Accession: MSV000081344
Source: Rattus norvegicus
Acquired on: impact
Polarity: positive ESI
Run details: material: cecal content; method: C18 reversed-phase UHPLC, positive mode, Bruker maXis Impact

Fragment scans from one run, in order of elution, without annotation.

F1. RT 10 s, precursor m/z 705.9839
[157.0605,4], [582.0140,4], [602.0244,12],
[622.0230,5], [644.0128,100], [645.0123,12],
[646.0129,4], [685.9746,4], [705.9818,27]

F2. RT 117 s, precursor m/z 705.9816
[602.0198,10], [622.0184,4], [644.0096,100],
[645.0081,13], [685.9730,5], [705.9835,27]

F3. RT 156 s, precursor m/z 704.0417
[157.0618,6], [602.0232,11], [644.0103,100],
[645.0106,12], [646.0256,3]

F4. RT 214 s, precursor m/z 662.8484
[110.0717,10], [129.1030,5], [130.0861,4],
[147.1141,9], [152.0813,5], [166.0611,6],
[187.1077,3], [195.0869,4], [197.1032,18],
[200.1047,4], [208.0717,17], [223.1538,5],
[225.0988,100], [226.1024,13], [242.1114,7],
[246.1819,8], [251.1464,3], [295.1405,3],
[330.1761,5], [338.1842,19], [339.1913,4],
[357.2153,5], [374.2426,5], [441.2075,7],
[445.2786,3], [453.2121,19], [454.2110,5],
[524.2777,4], [528.2472,5], [552.2800,13],
[553.2778,4], [619.3295,3], [619.8264,3],
[639.3057,9], [640.3146,4], [662.8495,43]

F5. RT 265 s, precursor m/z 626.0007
[86.0966,6], [110.0713,4], [129.1028,3],
[132.1023,12], [143.1182,4], [155.0823,4],
[171.1125,4], [203.1400,3], [226.1192,3],
[258.1086,3], [286.1423,7], [357.1779,4],
[357.2128,3], [478.9916,3], [532.2853,3],
[540.0043,4], [541.0079,7], [559.0209,2],
[622.0290,17], [623.0330,100], [624.0348,16]

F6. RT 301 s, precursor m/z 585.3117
[86.0962,3], [120.0806,5], [157.0616,100],
[158.0643,8], [194.0460,12], [203.0526,5],
[213.0193,3], [227.1402,24], [228.1415,3],
[231.0303,5], [238.0898,3], [249.0400,11],
[264.9682,6], [266.9648,3], [319.1182,19],
[344.0771,6], [351.0608,3], [353.0578,4],
[369.0725,14], [370.1689,3], [377.1909,4],
[387.0815,6], [396.1449,3], [414.1552,8],
[421.1334,3], [439.1517,39], [440.1518,8],
[440.2435,3], [457.1627,28], [458.1678,7],
[509.2285,15], [510.2378,3], [527.2419,25],
[528.2415,8], [558.0167,3], [583.3777,3]

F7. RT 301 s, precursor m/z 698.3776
[157.0614,100], [158.0647,7], [185.0411,2],
[194.0458,9], [203.0512,5], [227.1398,38],
[228.1436,4], [238.0899,3], [245.1505,5],
[249.0401,3], [319.1191,7], [342.1517,8],
[342.6527,3], [344.0772,2], [368.1858,5],
[368.6876,3], [369.0726,10], [377.1902,18],
[377.6924,8], [386.1961,3], [387.0829,5],
[414.1550,5], [421.1422,4], [439.1514,37],
[440.1537,8], [440.2444,4], [457.1612,33],
[458.1649,7], [491.2192,3], [509.2298,25],
[510.2335,6], [527.2395,42], [528.2430,11],
[529.2443,2]

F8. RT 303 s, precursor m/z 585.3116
[86.0962,4], [120.0801,5], [157.0613,100],
[158.0621,7], [185.0412,4], [194.0466,14],
[203.0509,8], [213.0177,3], [227.1388,19],
[228.1432,4], [231.0295,7], [245.1505,5],
[249.0407,15], [264.9695,4], [283.0988,3],
[301.1072,5], [319.1172,17], [342.1496,5],
[344.0760,5], [369.0724,13], [370.1687,4],
[377.1891,5], [387.0851,8], [414.1571,11],
[421.1393,5], [439.1508,36], [440.1571,6],
[440.2420,5], [457.1607,36], [458.1599,6],
[484.2315,3], [509.2305,13], [510.2305,5],
[527.2405,24], [528.2436,7], [558.0184,4]

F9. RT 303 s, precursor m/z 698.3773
[157.0614,100], [158.0642,7], [194.0464,8],
[203.0511,4], [227.1398,36], [228.1425,5],
[238.0909,3], [245.1500,5], [249.0392,4],
[319.1181,6], [342.1515,7], [342.6523,3],
[368.1869,5], [368.6877,2], [369.0730,10],
[377.1907,18], [377.6918,7], [386.1954,3],
[387.0842,5], [414.1559,5], [421.1407,4],
[439.1509,35], [440.1543,7], [440.2438,3],
[457.1613,34], [458.1640,7], [491.2196,3],
[509.2287,24], [510.2329,6], [527.2396,43],
[528.2422,12], [529.2430,2]

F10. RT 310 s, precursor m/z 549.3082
[86.0955,7], [96.9238,7], [120.0788,9],
[129.1005,4], [157.0601,37], [159.1232,5],
[179.0312,4], [180.1016,11], [191.1005,4],
[227.1366,6], [231.0294,4], [238.0396,5],
[270.1248,4], [274.1379,5], [279.1300,9],
[286.1436,4], [303.1736,5], [314.1673,5],
[319.1173,6], [323.0819,8], [323.1757,7],
[325.1042,4], [327.1602,4], [361.2371,7],
[363.1233,5], [363.2530,8], [367.0370,7],
[419.2102,10], [437.2237,6], [468.3140,4],
[489.3208,6], [491.3334,6], [511.3099,5],
[529.3511,5], [546.3515,20], [547.3626,100]

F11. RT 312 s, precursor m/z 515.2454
[139.1127,2], [157.0612,5], [163.1099,2],
[223.1420,7], [224.1459,5], [227.1395,2],
[245.1507,5], [250.1063,44], [251.1095,33],
[252.1122,7], [267.1324,96], [268.1356,100],
[269.1375,17], [290.1176,3], [319.1208,2],
[439.1496,2]

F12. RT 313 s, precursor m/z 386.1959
[98.9867,51], [116.9976,35], [135.0083,21],
[139.1120,44], [140.0686,19], [146.0354,16],
[146.0665,48], [155.0715,33], [158.0723,22],
[159.0196,48], [167.0769,100], [168.0846,22],
[177.0302,53], [190.0804,39], [195.0405,23],
[204.0661,23], [206.0831,16], [214.1125,22],
[215.0873,16], [222.0763,14], [227.1248,47],
[228.1321,14], [230.1078,19], [231.0299,27],
[232.1227,42], [249.0418,27], [250.1322,87],
[251.1366,15], [256.1343,18], [272.1313,17],
[273.0518,19], [273.1271,23], [274.1449,62],
[275.1297,21], [292.1556,56], [293.1415,19]

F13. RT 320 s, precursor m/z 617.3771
[163.1118,4], [180.1025,4], [223.1398,5],
[250.1061,29], [251.1102,4], [267.1321,100],
[268.1347,15], [269.9376,4], [289.9436,3],
[291.9326,3], [309.9478,3], [311.9480,3],
[321.1101,4], [329.9558,3], [331.9550,6],
[333.9535,3], [351.9604,6], [353.9528,4],
[371.2116,9], [373.2373,13], [373.9666,3],
[374.2368,5], [391.9783,3], [393.9753,14],
[395.9683,4], [413.9761,11], [415.9704,9],
[455.9886,13], [457.9849,4], [475.9921,16],
[477.9892,31], [478.9733,3], [493.9988,3],
[495.9979,3], [540.0064,89], [558.0162,32]

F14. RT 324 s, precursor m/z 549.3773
[139.1106,4], [147.1177,3], [225.1087,3],
[227.1403,3], [245.1499,12], [287.1168,3],
[361.2384,4], [363.2518,3], [529.3480,3],
[531.3669,3], [546.2435,2], [546.3443,8],
[547.3603,83], [549.3783,100]

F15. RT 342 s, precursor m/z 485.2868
[147.0789,4], [171.1160,4], [190.1298,4],
[207.1357,4], [213.1680,4], [429.2979,4],
[447.2412,5], [465.2693,5], [467.2800,20],
[468.2752,9], [483.2752,5], [483.3070,14],
[485.2872,100]

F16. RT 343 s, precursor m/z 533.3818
[347.2572,7], [361.2331,3], [363.2491,4],
[391.2477,2], [411.2152,5], [429.2285,4],
[430.2376,3], [431.3140,2], [445.2360,2],
[447.2427,20], [447.3085,4], [448.2466,6],
[463.2391,3], [465.2515,41], [466.2547,7],
[467.2445,3], [480.3484,4], [481.2445,6],
[483.2589,17], [511.2580,10], [512.2639,3],
[513.3622,2], [515.3696,5], [530.3595,7],
[531.3663,60], [533.3811,100]

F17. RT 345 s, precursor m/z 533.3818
[147.1161,2], [263.1487,2], [347.2531,7],
[363.2481,5], [429.2311,7], [431.3118,2],
[447.1649,2], [447.2419,22], [447.3130,4],
[448.2483,6], [463.2430,3], [464.2352,2],
[465.2528,44], [466.2546,11], [467.2648,2],
[471.3087,2], [481.2395,3], [483.2621,18],
[484.2630,3], [493.2467,4], [511.2615,11],
[513.2881,2], [513.3558,2], [515.3685,2],
[530.3154,4], [530.3500,5], [531.3677,68],
[533.3825,100]

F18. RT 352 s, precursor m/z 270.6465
[88.0753,68], [106.0865,77], [129.0727,32],
[157.0574,47], [185.1340,32], [195.1420,29],
[196.1136,29], [256.2629,100]

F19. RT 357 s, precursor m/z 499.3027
[357.2830,5], [464.2804,5], [481.2933,27],
[497.3099,12], [499.3050,100]

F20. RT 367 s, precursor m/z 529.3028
[124.0772,4], [140.0691,11], [180.1029,76],
[181.1067,9], [299.1383,2], [303.1722,5],
[304.1758,2], [305.1877,4], [316.1364,3],
[334.1419,14], [345.2401,3], [347.2574,4],
[361.2354,2], [363.2511,2], [379.2527,2],
[404.1353,2], [404.2194,100], [405.2227,25],
[406.2244,2], [511.3455,6], [512.3477,2],
[513.3521,6], [527.3369,11]

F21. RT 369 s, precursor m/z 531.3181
[126.0925,2], [180.1028,100], [181.1064,9],
[404.2183,4], [529.3497,8]

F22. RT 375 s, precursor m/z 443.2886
[107.0834,3], [109.1017,3], [119.0847,3],
[121.0991,3], [133.1018,4], [145.1022,3],
[147.1171,2], [153.1006,4], [159.1175,2],
[161.1323,2], [163.1491,2], [173.1337,3],
[175.1224,2], [175.1546,3], [187.1474,3],
[189.1640,2], [215.1804,2], [235.1034,4],
[241.1981,2], [247.1690,2], [407.3072,2],
[411.2920,2], [425.2809,3], [427.2866,2],
[428.3232,2], [440.3195,5], [441.3222,3],
[443.2886,100]

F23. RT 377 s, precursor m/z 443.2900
[95.0842,7], [105.0682,6], [107.0849,5],
[119.0853,11], [121.1006,7], [135.0824,7],
[135.1173,8], [147.1163,6], [149.1327,6],
[161.1327,6], [173.1313,7], [175.1164,7],
[175.1482,7], [189.1678,11], [201.1696,5],
[203.1805,6], [355.2644,8], [429.2277,5],
[441.2682,5], [441.3137,9], [443.2899,100]

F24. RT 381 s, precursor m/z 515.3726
[157.0611,5], [191.1057,5], [205.1595,4],
[345.2404,10], [347.2563,14], [371.2049,5],
[375.2552,4], [411.2267,4], [413.2370,19],
[413.3040,4], [429.2305,7], [431.2488,26],
[431.3181,6], [432.2502,5], [445.2276,6],
[447.2408,39], [448.2437,7], [449.2589,32],
[465.2525,37], [466.2510,11], [467.2670,13],
[495.2649,8], [513.2296,5], [513.3540,54],
[515.3712,100]

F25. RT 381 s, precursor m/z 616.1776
[147.1178,4], [162.1117,3], [355.2680,4],
[413.2660,5], [415.9795,3], [475.9990,3],
[477.9955,8], [540.0029,14], [557.1626,24],
[558.0187,6], [558.1655,11], [614.1789,8],
[614.3967,4], [616.1778,100]

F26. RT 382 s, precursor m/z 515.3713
[329.2514,5], [345.2422,11], [347.2557,7],
[361.2340,5], [395.2163,5], [413.2365,26],
[413.3052,6], [414.2458,5], [429.2273,6],
[431.2502,31], [445.2241,4], [447.2411,31],
[448.2467,7], [449.2589,52], [450.2679,7],
[465.2512,40], [466.2550,11], [467.2626,15],
[468.2719,7], [495.2636,7], [495.3310,5],
[513.2752,6], [513.3536,62], [515.3683,100]

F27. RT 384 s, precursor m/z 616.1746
[185.1268,4], [208.0622,4], [230.0432,13],
[287.9504,4], [355.2665,12], [356.2685,7],
[477.9884,7], [540.0018,11], [555.1763,4],
[557.1602,37], [558.0118,4], [558.1666,15],
[614.1705,6], [616.1765,100]

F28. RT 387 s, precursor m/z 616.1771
[190.0565,5], [208.0614,8], [230.0445,18],
[355.2620,16], [356.2671,5], [393.9740,10],
[477.9922,7], [540.0034,14], [557.1655,35],
[558.0148,9], [558.1651,18], [614.1833,20],
[616.1796,100]

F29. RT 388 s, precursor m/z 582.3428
[146.0599,100], [147.0656,12], [162.0562,13],
[174.0568,51], [175.0588,9], [187.1473,3],
[190.0531,5], [192.0651,83], [193.0697,13],
[208.0604,6], [338.2637,4], [355.2625,15],
[357.2723,5], [448.2378,3], [465.2484,6],
[561.3229,3], [579.3623,10], [580.3569,4]

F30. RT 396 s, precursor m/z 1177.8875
[339.2694,5], [357.2799,100], [358.2830,26],
[359.2861,3], [375.2903,19], [376.2936,5],
[767.5829,2], [785.5936,13], [786.5969,7]

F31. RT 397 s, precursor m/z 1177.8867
[339.2690,5], [357.2798,100], [358.2827,26],
[359.2861,3], [375.2902,18], [376.2935,5],
[767.5832,2], [785.5938,12], [786.5980,6]

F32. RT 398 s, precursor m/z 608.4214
[147.1183,2], [149.1323,3], [161.1352,3],
[163.1474,3], [195.1395,4], [215.1801,3],
[221.1531,3], [247.1708,3], [261.1870,3],
[275.2022,4], [321.2592,2], [339.2705,3],
[355.2615,2], [357.2788,100], [358.2828,21],
[359.2872,4], [394.2602,2], [401.2576,2],
[402.2636,6], [402.7632,2], [403.2672,3],
[410.2607,5], [411.2691,5], [411.7696,3],
[412.2700,4], [429.2325,4], [431.2453,12],
[432.2488,3], [447.2444,27], [448.2484,6],
[449.2580,34], [450.2613,9], [465.2526,6],
[466.2610,2], [467.2688,17], [468.2716,4]

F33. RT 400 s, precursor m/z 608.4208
[135.1168,3], [181.1199,2], [189.1639,2],
[195.1389,4], [201.1637,2], [211.1446,2],
[215.1799,3], [235.1697,2], [247.1716,3],
[275.2028,4], [339.2718,4], [355.2613,2],
[357.2795,100], [358.2829,25], [359.2855,4],
[394.2532,3], [402.2695,3], [403.2735,2],
[411.2712,3], [411.7700,3], [412.2745,3],
[413.2405,3], [429.2324,3], [431.2462,12],
[447.2401,13], [448.2538,2], [449.2597,37],
[450.2603,9], [451.2695,4], [465.2484,5],
[467.2696,19], [468.2708,7]

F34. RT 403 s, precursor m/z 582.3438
[128.0491,6], [146.0606,100], [147.0646,9],
[147.1157,3], [157.0993,3], [159.1195,6],
[174.0317,4], [174.0558,56], [175.0576,10],
[192.0662,99], [193.0703,9], [199.1502,5],
[209.1380,3], [245.1577,6], [273.1830,3],
[337.2506,3], [339.2697,3], [355.2018,3],
[355.2639,78], [356.2691,20], [357.2701,3],
[358.2829,3], [449.2614,7], [579.3503,6],
[580.3657,4]

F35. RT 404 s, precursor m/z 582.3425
[145.1003,5], [146.0604,87], [147.0640,14],
[174.0557,70], [175.0604,7], [192.0657,100],
[193.0704,13], [209.1333,3], [213.1654,6],
[245.1544,11], [247.1698,4], [261.1841,4],
[337.2527,6], [355.2649,94], [356.2636,18],
[357.2738,4], [449.2555,5], [558.0261,3],
[579.3589,6], [580.3635,6]

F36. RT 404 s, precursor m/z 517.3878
[124.0400,4], [184.0748,37], [363.2509,8],
[413.2373,8], [431.2489,25], [432.2523,5],
[449.2589,53], [450.2621,13], [467.2694,32],
[468.2747,9], [497.3570,4], [498.3683,3],
[514.3589,9], [515.3708,100], [517.3875,99]

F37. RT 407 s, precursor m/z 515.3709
[184.0727,10], [233.1602,2], [345.2416,6],
[357.2791,2], [361.2361,7], [363.2537,3],
[413.2338,4], [415.2829,4], [416.2852,3],
[429.2996,3], [431.2467,18], [432.2494,4],
[449.2585,32], [450.2585,4], [467.2704,9],
[468.2694,3], [495.3429,3], [497.3040,4],
[497.3620,6], [513.2592,3], [513.3550,42],
[515.3693,100]

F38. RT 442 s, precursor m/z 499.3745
[184.0737,7], [313.2700,5], [345.2555,5],
[347.2575,13], [433.2628,7], [481.3679,8],
[497.3234,48], [497.3600,28], [499.3777,100]

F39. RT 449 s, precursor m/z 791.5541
[95.0839,2], [123.1190,2], [184.0738,8],
[359.2957,5], [399.3240,2], [415.2554,12],
[416.2520,2], [433.1764,2], [433.2633,40],
[434.2713,11], [451.2732,100], [452.2751,35],
[453.2787,6], [604.5295,2], [605.5568,9],
[606.5586,5], [621.9089,2], [791.5487,51]

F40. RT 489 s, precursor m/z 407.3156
[109.1026,5], [123.0438,100], [124.0484,11],
[137.0598,6], [361.3077,7], [389.3094,15],
[390.3101,7]
